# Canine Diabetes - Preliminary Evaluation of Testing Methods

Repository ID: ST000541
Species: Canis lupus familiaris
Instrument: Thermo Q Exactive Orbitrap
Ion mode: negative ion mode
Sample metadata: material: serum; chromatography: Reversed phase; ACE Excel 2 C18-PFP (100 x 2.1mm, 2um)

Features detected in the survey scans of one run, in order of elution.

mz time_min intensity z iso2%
379.083 0.86 9.3e4 - -
259.986 0.86 8.9e4 - -
233.078 0.86 4.9e5 1 -
178.884 0.86 2.1e5 - -
401.093 0.86 2.0e5 1 -
233.025 0.86 1.6e5 - -
317.039 0.86 1.5e5 - -
357.104 0.86 1.5e5 - -
142.996 0.86 1.1e5 - -
208.917 0.86 1.1e5 - -
132.967 0.86 1.0e5 - -
255.035 0.86 7.7e4 - -
431.104 0.87 2.6e5 1 -
377.085 0.87 2.4e5 - -
347.075 0.87 2.3e5 1 31
159.077 0.87 2.0e5 - -
127.051 0.87 1.7e5 - -
233.047 0.87 7.5e4 - -
287.052 0.87 2.7e5 1 -
387.114 0.87 2.5e5 1 -
243.054 0.87 9.2e4 - -
334.024 0.87 7.4e4 - -
159.041 0.88 1.2e5 - -
146.010 0.88 1.0e5 - -
111.020 0.88 9.5e4 - -
173.002 0.88 6.2e5 1 5
177.004 0.88 1.0e5 - -
374.032 0.88 8.2e4 - -
388.043 0.89 1.5e5 1 -
133.992 0.89 9.7e4 - -
247.027 0.89 8.4e4 - -
197.808 0.89 3.3e5 - -
181.062 0.89 6.4e5 1 -
166.039 0.89 3.0e5 - -
133.081 0.89 3.0e5 - -
195.811 0.89 2.8e5 - -
364.100 0.89 2.1e5 1 -
134.028 0.89 1.2e5 - -
168.036 0.89 1.1e5 - -
386.081 0.89 1.1e5 1 -
91.059 0.89 9.3e4 - -
198.050 0.90 3.8e5 1 -
188.021 0.90 2.3e5 - -
150.024 0.90 1.6e5 - -
296.086 0.90 1.4e5 - -
186.955 0.90 1.1e5 - -
160.062 0.90 3.3e5 - -
199.805 0.90 1.7e5 - -
372.071 0.90 1.0e5 - -
242.039 0.90 1.0e5 - -
260.020 0.90 7.6e4 - -
190.018 0.90 8.5e4 - -
141.067 0.91 1.7e5 - -
176.056 0.91 7.5e4 - -
278.099 0.91 1.7e5 - -
145.098 0.91 1.4e5 - -
300.081 0.91 8.5e4 - -
148.029 0.92 2.8e5 - -
243.027 0.92 2.0e5 - -
224.081 0.92 1.7e5 - -
380.083 0.92 1.6e5 - -
224.068 0.92 1.5e5 - -
152.978 0.92 1.5e5 - -
246.063 0.92 1.3e5 - -
220.082 0.92 1.3e5 - -
132.995 0.92 1.1e5 - -
112.015 0.92 9.4e4 - -
189.088 0.92 9.2e4 - -
178.978 0.92 8.6e4 - -
181.018 0.92 8.3e4 - -
112.052 0.92 4.1e5 - -
290.088 0.92 2.2e5 - -
291.058 0.92 1.7e5 - -
256.092 0.92 1.3e5 - -
130.999 0.92 1.1e5 - -
162.041 0.92 7.5e4 - -
138.056 0.93 2.7e5 1 -
170.991 0.93 8.1e4 - -
126.031 0.93 9.3e4 - -
147.030 0.94 2.6e5 - -
264.109 0.94 2.5e5 1 -
161.009 0.94 1.9e5 - -
295.030 0.94 9.6e4 - -
348.060 0.94 2.4e5 - -
263.004 0.94 1.8e5 - -
274.091 0.94 1.4e5 - -
175.025 0.94 1.3e5 - -
264.062 0.94 8.5e4 - -
468.031 0.94 7.9e4 - -
258.065 0.94 4.2e5 1 6
142.999 0.94 3.6e5 - -
501.194 0.94 2.7e5 1 -
193.035 0.94 2.5e5 - -
362.070 0.94 1.9e5 1 -
293.051 0.94 1.8e5 1 -
368.083 0.94 1.4e5 - -
368.119 0.94 9.9e4 - -
452.066 0.94 8.0e4 - -
99.009 0.95 3.5e5 - -
280.140 0.95 1.7e5 1 -
